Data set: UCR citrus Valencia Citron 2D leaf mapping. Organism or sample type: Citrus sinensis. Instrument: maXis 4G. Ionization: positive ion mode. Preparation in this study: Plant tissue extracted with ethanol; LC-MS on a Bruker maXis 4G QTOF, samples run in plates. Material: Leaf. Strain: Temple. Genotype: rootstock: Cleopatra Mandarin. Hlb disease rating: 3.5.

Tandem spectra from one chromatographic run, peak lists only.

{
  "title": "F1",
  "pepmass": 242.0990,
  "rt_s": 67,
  "mz": [242.099,223.087,220.025,219.049,219.018,215.099,198.123,195.033,189.049,187.036,186.964,176.964,173.051,159.035,158.992,148.047,137.092,131.048,121.023,112.035,97.027,95.089],
  "rel_int": [999,127,76,72,59,45,90,41,190,76,165,62,103,69,79,127,83,138,76,83,110,134]
}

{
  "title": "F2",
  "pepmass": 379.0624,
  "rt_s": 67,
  "mz": [379.062,361.060,338.065,309.016,302.175,297.033,296.083,292.137,280.138,278.946,269.075,250.129,240.004,233.025,218.032,169.025,154.075,148.041,147.043,138.983,119.048,98.969],
  "rel_int": [999,23,16,21,19,18,22,19,18,19,21,23,18,242,20,83,17,17,178,21,54,15]
}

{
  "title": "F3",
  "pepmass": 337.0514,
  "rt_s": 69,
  "mz": [337.053,335.117,335.088,318.119,314.919,306.022,301.067,283.029,276.730,247.061,242.105,241.085,236.070,225.084,215.010,206.153,178.051,175.040,167.065,147.039,116.062,105.032],
  "rel_int": [999,34,31,29,26,37,28,28,23,27,27,26,23,29,22,22,43,24,29,68,25,34]
}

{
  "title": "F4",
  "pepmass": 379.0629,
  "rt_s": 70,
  "mz": [379.066,377.085,371.203,356.048,344.046,339.137,331.064,321.057,313.143,275.063,239.080,233.026,217.004,216.915,213.060,159.118,151.036,147.041,143.048,120.052,119.048,105.033],
  "rel_int": [999,159,159,145,150,145,159,145,193,174,159,270,135,150,169,169,140,188,145,145,145,135]
}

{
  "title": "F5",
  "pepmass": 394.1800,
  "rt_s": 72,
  "mz": [394.179,392.224,392.100,309.146,308.142,305.747,290.132,273.106,253.076,248.128,234.081,226.039,189.074,188.104,184.975,182.051,177.047,171.077,146.116,146.089,135.118,86.064],
  "rel_int": [999,87,77,65,944,62,117,65,88,78,72,53,50,62,52,57,93,57,82,127,57,58]
}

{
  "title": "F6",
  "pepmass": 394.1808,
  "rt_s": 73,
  "mz": [392.230,392.080,357.064,349.025,346.109,309.177,308.169,291.160,290.155,290.129,271.047,247.064,234.072,231.148,187.060,159.110,147.067,147.045,146.117,129.050,128.107,75.938],
  "rel_int": [59,64,55,55,64,59,999,85,166,73,73,55,255,61,55,85,61,106,78,75,118,62]
}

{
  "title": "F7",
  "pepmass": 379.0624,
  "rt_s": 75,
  "mz": [379.064,309.102,282.115,277.050,252.053,248.074,233.025,229.126,221.117,220.115,215.017,202.103,184.097,176.049,173.982,169.024,147.041,130.081,124.070,120.010,117.065,116.068],
  "rel_int": [936,56,47,42,41,50,404,47,66,999,41,44,79,42,41,152,238,50,41,47,56,47]
}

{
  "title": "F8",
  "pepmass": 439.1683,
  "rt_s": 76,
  "mz": [439.170,408.126,396.127,395.178,353.167,205.096,202.086,191.117,190.079,188.069,184.075,174.089,173.062,172.074,161.078,160.074,149.076,148.077,143.069,131.072,127.038],
  "rel_int": [999,19,21,46,31,25,68,68,19,49,20,19,24,33,70,599,43,216,20,23,93]
}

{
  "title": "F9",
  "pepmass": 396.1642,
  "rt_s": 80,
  "mz": [396.168,394.148,394.110,305.103,290.077,276.113,266.996,257.032,251.087,235.112,234.111,225.069,224.814,220.111,216.099,190.089,189.070,186.054,175.062,147.042,123.042,121.063],
  "rel_int": [568,60,50,39,52,34,43,36,52,79,999,36,36,41,57,125,36,37,45,251,46,71]
}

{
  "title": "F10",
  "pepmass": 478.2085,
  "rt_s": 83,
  "mz": [478.205,476.198,475.136,413.013,356.117,316.151,300.139,299.150,298.144,281.099,280.138,278.118,251.064,177.124,163.058,160.122,159.116,147.043,131.089,127.033,117.072,115.053],
  "rel_int": [135,109,64,58,56,88,64,105,247,52,250,139,50,59,70,181,999,544,119,56,153,77]
}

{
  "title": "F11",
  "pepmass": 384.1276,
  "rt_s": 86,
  "mz": [384.128,223.076,222.075,220.096,208.056,207.052,205.046,177.052],
  "rel_int": [836,205,999,36,69,470,85,132]
}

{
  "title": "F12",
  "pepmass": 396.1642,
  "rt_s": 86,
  "mz": [396.164,394.101,380.149,353.145,353.089,352.135,352.083,276.106,268.146,235.115,234.111,233.093,216.099,195.127,190.088,189.080,175.064,147.043,121.068,113.063,109.067,84.079],
  "rel_int": [999,50,20,19,30,63,20,20,19,51,344,19,96,19,38,42,23,19,21,19,18,24]
}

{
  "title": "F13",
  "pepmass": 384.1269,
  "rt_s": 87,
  "mz": [384.125,382.150,382.057,367.186,366.076,331.992,254.067,239.094,223.080,223.054,222.074,220.099,215.067,208.054,208.018,207.052,194.068,192.046,177.053,165.050,145.030,122.034],
  "rel_int": [830,79,41,45,33,45,38,42,63,44,999,98,45,34,32,427,37,37,123,70,42,38]
}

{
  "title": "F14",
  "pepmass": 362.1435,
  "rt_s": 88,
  "mz": [215.050,166.053,165.054,147.038,145.046,137.060],
  "rel_int": [31,84,999,35,33,106]
}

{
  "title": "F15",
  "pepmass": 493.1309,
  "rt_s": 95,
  "mz": [493.131,491.124,490.122,347.072,345.072,336.069,332.098,331.098,327.094,326.092,309.027,291.031,273.062,272.049,255.019,237.024,219.018,203.025,185.017,169.095,164.039,163.038],
  "rel_int": [999,36,117,7,9,8,10,35,10,11,10,11,17,10,13,8,9,9,9,12,9,73]
}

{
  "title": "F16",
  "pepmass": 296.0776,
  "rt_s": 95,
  "mz": [293.048,291.039,282.064,274.062,273.062,264.053,237.025,219.017,218.042,215.024,212.036,203.021,200.028,185.007,183.039,164.040,163.038,161.016,158.995,157.016,105.032,98.975],
  "rel_int": [40,121,64,81,939,135,77,83,42,55,44,45,38,37,50,126,999,52,57,36,159,36]
}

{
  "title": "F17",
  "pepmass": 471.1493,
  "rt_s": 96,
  "mz": [326.094,325.091,164.042,163.038,129.052,85.028],
  "rel_int": [58,408,137,999,42,36]
}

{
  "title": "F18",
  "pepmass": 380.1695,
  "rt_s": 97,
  "mz": [380.169,337.137,336.145,260.128,219.120,218.116,201.113,200.106,186.091,174.090,147.045],
  "rel_int": [999,11,44,14,52,357,12,61,21,75,15]
}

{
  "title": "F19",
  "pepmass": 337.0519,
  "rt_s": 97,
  "mz": [337.050,335.104,319.134,319.086,309.048,307.056,294.072,286.032,259.095,231.053,231.006,215.007,202.090,174.066,161.095,160.986,159.108,153.054,152.067,138.051,127.037,119.053],
  "rel_int": [999,77,63,50,42,42,38,41,53,60,46,41,41,42,47,43,39,60,46,37,51,38]
}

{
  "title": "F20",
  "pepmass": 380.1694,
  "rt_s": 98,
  "mz": [380.170,362.131,353.127,326.140,318.100,316.085,311.034,269.097,255.212,247.154,219.120,219.065,218.117,218.088,209.127,201.103,200.151,200.105,195.066,174.091,147.042,116.069],
  "rel_int": [999,44,42,38,45,38,40,36,33,39,60,56,228,34,33,42,36,76,34,43,35,48]
}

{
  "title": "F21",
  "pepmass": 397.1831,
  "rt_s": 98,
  "mz": [397.182,395.147,388.096,333.008,326.158,300.038,296.048,290.091,287.024,271.148,257.073,219.062,217.117,215.112,204.062,203.050,177.056,160.069,148.098,147.042,145.100,139.021],
  "rel_int": [999,133,67,64,56,54,61,80,62,61,56,61,82,54,54,289,102,64,54,54,53,53]
}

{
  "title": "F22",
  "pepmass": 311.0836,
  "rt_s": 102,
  "mz": [298.109,292.097,289.072,288.067,281.060,280.033,279.061,270.059,270.003,253.750,237.024,219.009,215.034,208.030,205.116,200.997,193.048,171.032,151.042,149.134,116.985,110.976],
  "rel_int": [48,41,67,168,70,34,999,90,66,41,78,42,51,33,38,58,140,51,58,36,35,35]
}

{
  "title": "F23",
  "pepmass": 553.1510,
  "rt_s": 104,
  "mz": [553.158,550.167,426.665,377.162,369.129,331.101,311.119,291.819,264.099,252.079,245.040,225.064,223.056,216.980,208.034,207.065,200.084,177.056,173.092,138.084,121.026,99.024],
  "rel_int": [999,96,86,84,113,126,91,86,86,141,145,84,101,91,84,417,96,133,111,94,118,84]
}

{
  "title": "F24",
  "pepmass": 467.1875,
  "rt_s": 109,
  "mz": [467.187,465.218,465.174,465.146,464.193,464.147,422.168,290.055,289.052,288.129,285.151,271.042,245.062,218.112,217.158,176.070,174.097,161.130,161.059,160.074,151.035,85.028],
  "rel_int": [999,56,21,23,60,22,21,40,439,26,24,29,30,43,25,177,44,49,23,21,27,24]
}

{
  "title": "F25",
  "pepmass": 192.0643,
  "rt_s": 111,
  "mz": [192.062,177.044,165.087,159.046,157.067,151.106,145.098,134.059,132.054,107.082,105.067,95.089],
  "rel_int": [999,258,67,49,97,82,79,82,127,71,138,97]
}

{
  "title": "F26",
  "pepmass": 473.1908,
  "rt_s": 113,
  "mz": [473.190,467.171,442.155,407.135,402.724,298.098,280.097,270.109,266.072,249.052,233.810,208.056,207.062,191.118,190.088,169.047,167.067,160.075,151.075,148.074,139.037,121.028],
  "rel_int": [999,53,120,46,38,42,255,50,35,52,38,41,45,94,57,49,39,461,45,109,49,210]
}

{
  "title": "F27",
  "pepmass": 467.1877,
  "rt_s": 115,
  "mz": [467.186,465.161,465.140,464.256,447.097,388.988,290.057,289.052,259.082,249.101,245.061,231.101,225.072,203.050,170.976,165.050,162.133,161.131,147.039,138.089,135.117,97.026],
  "rel_int": [999,42,33,33,33,33,69,609,39,40,62,43,43,33,33,34,33,64,34,37,44,37]
}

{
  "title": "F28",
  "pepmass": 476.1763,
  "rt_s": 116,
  "mz": [163.059,153.072,152.069,135.062,134.059,85.028],
  "rel_int": [32,103,999,38,439,34]
}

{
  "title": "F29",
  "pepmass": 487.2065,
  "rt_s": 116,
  "mz": [487.206,485.193,448.057,433.066,423.503,413.135,398.118,321.742,311.106,307.091,290.120,280.095,259.091,232.016,231.948,222.078,197.118,161.136,160.074,147.116,127.039,85.025],
  "rel_int": [999,151,33,44,34,39,65,48,32,41,32,77,34,32,35,33,43,49,171,60,45,38]
}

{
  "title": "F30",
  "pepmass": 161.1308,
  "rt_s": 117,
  "mz": [161.129,146.075,145.062,143.103,143.067,141.954,131.086,131.045,125.096,119.086,105.068,105.047,97.969,88.022,85.065,81.066],
  "rel_int": [999,83,49,79,90,41,83,71,71,83,146,64,128,113,105,86]
}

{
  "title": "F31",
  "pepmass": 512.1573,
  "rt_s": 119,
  "mz": [512.155,391.137,231.091,230.088,229.084,187.037,175.037,159.044],
  "rel_int": [49,190,35,136,999,74,93,45]
}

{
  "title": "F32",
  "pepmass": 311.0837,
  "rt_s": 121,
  "mz": [291.039,289.066,288.066,279.064,273.053,237.027,220.016,219.013,207.008,194.050,193.047,189.005,177.007,171.024,165.054,161.029,151.038,133.097,131.000,127.036,112.990,98.978],
  "rel_int": [125,68,570,75,50,99,71,139,67,48,999,58,62,50,48,55,100,63,88,48,85,58]
}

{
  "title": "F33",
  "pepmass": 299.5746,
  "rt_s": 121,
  "mz": [288.104,288.060,282.036,279.039,274.104,270.051,242.075,238.165,237.034,219.020,216.062,194.053,193.048,189.006,183.068,177.079,175.034,171.088,167.067,149.059,145.060,110.976],
  "rel_int": [488,465,169,242,160,324,155,173,192,201,196,141,999,160,224,173,155,146,146,164,155,155]
}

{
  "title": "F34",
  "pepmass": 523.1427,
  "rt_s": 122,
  "mz": [523.139,521.178,507.502,441.131,401.137,386.151,385.140,239.090,224.096,223.096,209.152,207.063,205.087,201.162,179.067,145.101,138.093,122.064,122.032,121.062,121.028,107.086],
  "rel_int": [506,65,50,54,70,53,73,200,87,999,85,155,47,73,47,42,123,49,50,221,444,56]
}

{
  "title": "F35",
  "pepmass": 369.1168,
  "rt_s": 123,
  "mz": [369.119,352.122,351.109,245.075,235.095,233.069,208.065,207.064,204.074,203.070,193.086,177.056,176.045,175.036,159.061,159.028,147.042,141.021,137.060,119.047,91.052,85.026],
  "rel_int": [999,56,200,71,121,49,169,858,80,480,195,65,52,186,61,71,167,48,58,52,197,61]
}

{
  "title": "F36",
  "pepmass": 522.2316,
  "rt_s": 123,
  "mz": [522.232,401.139,385.147,367.137,261.073,239.089,228.161,227.166,224.099,223.093,210.160,209.152,207.065,205.085,191.142,173.136,161.130,138.092,122.062,122.032,121.065,121.027],
  "rel_int": [999,31,149,143,31,54,31,146,156,759,44,327,70,68,106,49,91,176,55,43,186,355]
}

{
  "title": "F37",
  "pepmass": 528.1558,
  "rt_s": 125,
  "mz": [528.159,526.185,525.239,407.135,366.095,343.120,267.138,247.096,246.080,245.080,229.084,223.059,208.029,197.056,193.049,187.033,175.039,166.059,161.140,145.048,138.065,85.029],
  "rel_int": [202,209,146,321,168,108,110,195,108,999,490,177,155,108,101,168,150,94,99,108,103,105]
}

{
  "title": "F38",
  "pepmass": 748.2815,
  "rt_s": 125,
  "mz": [748.279,746.248,745.378,730.232,588.246,587.235,586.230,381.171,380.169,380.117,345.171,344.146,284.983,249.109,225.007,218.116,207.063,200.100,194.054,193.053,174.092,157.039],
  "rel_int": [999,60,29,28,32,93,268,89,640,34,28,31,31,28,29,102,251,65,32,28,46,27]
}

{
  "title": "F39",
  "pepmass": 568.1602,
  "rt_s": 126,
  "mz": [568.160,565.221,549.203,493.123,440.117,439.116,430.135,337.107,308.089,261.075,243.062,233.057,220.071,219.064,219.029,207.062,203.039,191.033,179.047,162.020,130.049,76.024],
  "rel_int": [999,46,44,83,103,288,38,45,519,228,73,91,140,757,46,63,51,79,243,69,79,45]
}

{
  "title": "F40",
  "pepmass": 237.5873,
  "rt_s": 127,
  "mz": [232.089,231.098,230.095,204.072,203.070,187.037,186.105,175.037,128.036,127.031],
  "rel_int": [31,38,444,106,999,89,228,200,33,294]
}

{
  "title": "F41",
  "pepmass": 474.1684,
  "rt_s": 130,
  "mz": [474.167,432.171,431.177,430.177,375.099,339.108,323.039,225.146,207.137,207.060,203.070,190.085,189.123,186.102,185.097,178.056,177.054,167.070,159.118,127.033,126.024,125.059],
  "rel_int": [805,67,209,999,39,65,39,107,119,74,235,49,55,181,743,41,306,49,42,188,130,47]
}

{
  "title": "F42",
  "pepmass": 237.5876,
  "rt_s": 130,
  "mz": [236.063,232.111,231.103,230.094,219.101,219.046,208.132,204.077,203.070,203.020,202.172,201.167,196.067,186.104,175.035,169.044,159.117,144.058,128.032,127.033,121.025,95.043],
  "rel_int": [46,48,71,442,84,39,45,116,999,53,41,77,41,125,104,39,40,51,51,213,104,36]
}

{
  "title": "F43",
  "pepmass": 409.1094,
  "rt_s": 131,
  "mz": [409.108,407.167,398.016,383.662,377.658,342.015,325.083,324.075,323.072,279.060,247.093,246.069,244.105,233.099,233.041,216.035,190.048,178.046,141.081,127.036,121.025,85.029],
  "rel_int": [999,27,20,20,21,28,29,122,536,21,52,20,19,31,23,38,40,24,21,44,35,35]
}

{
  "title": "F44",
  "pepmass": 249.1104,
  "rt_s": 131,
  "mz": [249.108,247.046,237.101,237.051,228.098,219.019,214.039,211.073,205.906,202.052,199.073,189.093,177.004,176.046,160.004,159.081,158.814,127.033,121.065,116.984,115.055,107.084],
  "rel_int": [999,195,440,315,160,160,164,151,160,186,222,271,235,151,142,173,142,160,160,142,342,151]
}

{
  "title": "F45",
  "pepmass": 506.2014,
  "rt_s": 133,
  "mz": [506.201,459.138,443.160,405.116,369.119,361.103,351.081,283.058,223.088,208.066,207.064,206.054,182.077,176.043,175.039,163.073,159.028,138.090,121.063],
  "rel_int": [342,60,39,30,104,34,34,31,54,122,999,39,34,32,295,37,32,117,189]
}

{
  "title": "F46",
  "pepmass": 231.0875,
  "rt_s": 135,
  "mz": [231.088,229.072,222.050,221.072,218.066,216.026,215.070,214.059,213.118,213.055,193.021,187.105,181.092,177.007,175.058,175.040,170.055,161.012,158.937,132.043,128.029,116.070],
  "rel_int": [999,128,134,139,150,176,171,155,166,182,203,187,155,112,166,155,134,128,155,160,166,187]
}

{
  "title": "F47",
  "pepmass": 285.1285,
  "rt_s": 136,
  "mz": [285.129,274.291,273.067,271.050,267.048,266.113,263.059,243.044,239.020,229.066,209.053,194.047,186.066,181.120,177.007,175.113,170.056,156.025,141.035,127.035,120.011,95.047],
  "rel_int": [999,20,18,20,18,23,19,23,19,19,22,18,24,16,25,27,16,16,16,18,15,19]
}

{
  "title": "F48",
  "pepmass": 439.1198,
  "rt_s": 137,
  "mz": [439.120,437.207,437.152,437.102,428.060,419.275,393.119,371.111,365.086,354.086,353.084,293.066,292.078,260.092,233.097,207.060,203.049,159.095,151.037,121.066,85.028,81.030],
  "rel_int": [999,47,52,92,26,37,29,29,26,147,616,56,30,38,35,30,39,29,77,26,49,49]
}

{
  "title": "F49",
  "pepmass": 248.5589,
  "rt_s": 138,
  "mz": [246.057,243.021,238.066,237.050,236.038,234.245,221.030,219.088,219.003,218.076,217.093,203.020,189.172,179.022,177.001,165.068,161.011,158.995,157.071,151.036,124.990,93.070],
  "rel_int": [537,85,99,798,206,87,236,92,87,85,82,350,82,102,114,87,164,261,80,999,149,87]
}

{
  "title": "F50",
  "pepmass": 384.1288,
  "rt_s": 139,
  "mz": [384.127,223.079,222.075,221.075,219.063,219.014,207.054,206.044,203.072,191.127,189.041,161.046,85.027],
  "rel_int": [271,141,999,31,35,47,140,31,78,166,63,61,48]
}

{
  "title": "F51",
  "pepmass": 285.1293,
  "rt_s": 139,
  "mz": [285.129,264.090,261.054,252.960,252.050,249.252,245.037,244.932,227.084,211.059,205.040,203.064,203.015,185.017,181.049,162.966,162.034,146.063,145.098,123.114,119.051,87.036],
  "rel_int": [999,23,39,23,27,27,31,24,28,26,28,26,32,23,134,25,34,20,26,21,21,24]
}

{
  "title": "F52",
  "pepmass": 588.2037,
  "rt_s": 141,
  "mz": [588.205,586.197,585.700,585.198,442.114,426.152,423.207,423.137,405.191,366.109,365.104,347.097,340.096,303.089,298.070,280.062,279.038,237.026,224.106,219.017,167.069,105.035],
  "rel_int": [999,58,129,254,10,20,10,10,14,14,83,14,11,21,15,10,25,15,74,14,29,19]
}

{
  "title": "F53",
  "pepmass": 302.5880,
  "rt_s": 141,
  "mz": [301.075,298.069,295.044,285.100,280.062,279.035,275.081,237.024,225.107,224.106,219.017,201.006,200.053,177.007,174.966,161.012,158.996,145.043,105.032,98.974,97.026,85.025],
  "rel_int": [168,606,202,206,263,461,248,705,240,774,278,172,160,217,160,328,183,179,999,248,160,263]
}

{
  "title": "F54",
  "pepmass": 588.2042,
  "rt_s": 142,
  "mz": [588.205,586.197,585.701,585.196,585.119,460.130,431.172,427.146,426.154,406.192,405.192,366.102,365.102,347.092,304.088,298.068,224.107,181.081,176.039,167.068,151.039,105.034],
  "rel_int": [999,57,95,104,15,15,13,15,17,19,37,17,56,33,20,14,50,16,15,33,20,15]
}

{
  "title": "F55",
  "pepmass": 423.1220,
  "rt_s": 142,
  "mz": [423.118,363.134,289.114,275.129,262.084,261.074,247.087,246.082,245.078,229.085,215.070,204.074,203.069,191.033,187.034,179.045,177.075,176.069,175.039,167.066,159.114,159.041],
  "rel_int": [291,31,32,36,36,151,59,35,143,169,89,91,631,56,52,48,105,999,112,37,41,32]
}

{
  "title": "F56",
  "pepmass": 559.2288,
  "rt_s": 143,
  "mz": [559.225,557.197,556.203,556.157,369.122,366.131,351.113,324.117,213.093,208.068,207.064,191.117,177.048,176.068,175.037,173.059,170.059,161.079,160.075,148.077,147.043,146.060],
  "rel_int": [999,43,34,35,63,50,63,28,36,69,672,149,44,42,156,27,27,45,303,56,51,28]
}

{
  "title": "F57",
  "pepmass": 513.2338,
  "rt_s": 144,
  "mz": [511.210,511.183,410.187,409.184,391.173,391.139,368.129,265.143,248.134,247.132,245.079,229.122,219.136,218.081,207.088,206.079,204.130,191.059,189.089,161.094,157.102,85.027],
  "rel_int": [106,80,55,270,61,60,82,119,93,999,53,109,81,116,74,579,55,97,91,115,53,60]
}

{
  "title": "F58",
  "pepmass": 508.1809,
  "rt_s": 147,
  "mz": [508.181,464.193,261.131,260.125,243.117,242.116,227.093,212.109,212.070,211.095,210.091,200.069,189.073,188.070,185.044,159.121,158.060,130.065],
  "rel_int": [999,27,82,450,117,734,43,30,80,44,87,38,47,451,30,26,30,55]
}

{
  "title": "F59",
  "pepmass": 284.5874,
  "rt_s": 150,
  "mz": [273.078,264.077,255.073,246.067,237.027,232.073,230.063,223.095,221.057,221.029,212.049,206.095,205.086,203.024,201.008,177.042,161.012,142.998,124.988,121.029,109.028,98.974],
  "rel_int": [201,395,320,265,573,265,999,529,620,340,521,205,948,434,320,257,367,197,284,466,399,351]
}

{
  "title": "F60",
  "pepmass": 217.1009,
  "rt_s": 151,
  "mz": [217.101,135.063,134.059,122.066,121.063,116.050],
  "rel_int": [134,77,999,52,697,56]
}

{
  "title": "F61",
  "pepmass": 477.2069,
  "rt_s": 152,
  "mz": [477.207,346.169,345.162,217.062,209.148,184.116,183.111,166.104,165.101,145.047,137.105,133.048,115.037,97.027,85.027],
  "rel_int": [296,32,210,30,31,176,999,44,495,91,76,114,88,53,65]
}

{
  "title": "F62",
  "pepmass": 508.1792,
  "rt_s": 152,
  "mz": [508.183,472.204,471.204,426.201,425.193,425.139,386.160,385.147,375.174,368.145,260.126,242.117,224.100,223.094,212.072,210.090,200.074,188.069,134.057,133.097,130.063,121.027],
  "rel_int": [999,100,244,86,109,273,81,185,106,151,347,878,88,643,107,97,74,373,95,87,74,164]
}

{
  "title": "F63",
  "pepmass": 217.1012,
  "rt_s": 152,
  "mz": [217.103,152.067,138.090,135.059,134.059,122.065,121.064],
  "rel_int": [197,53,48,46,900,85,999]
}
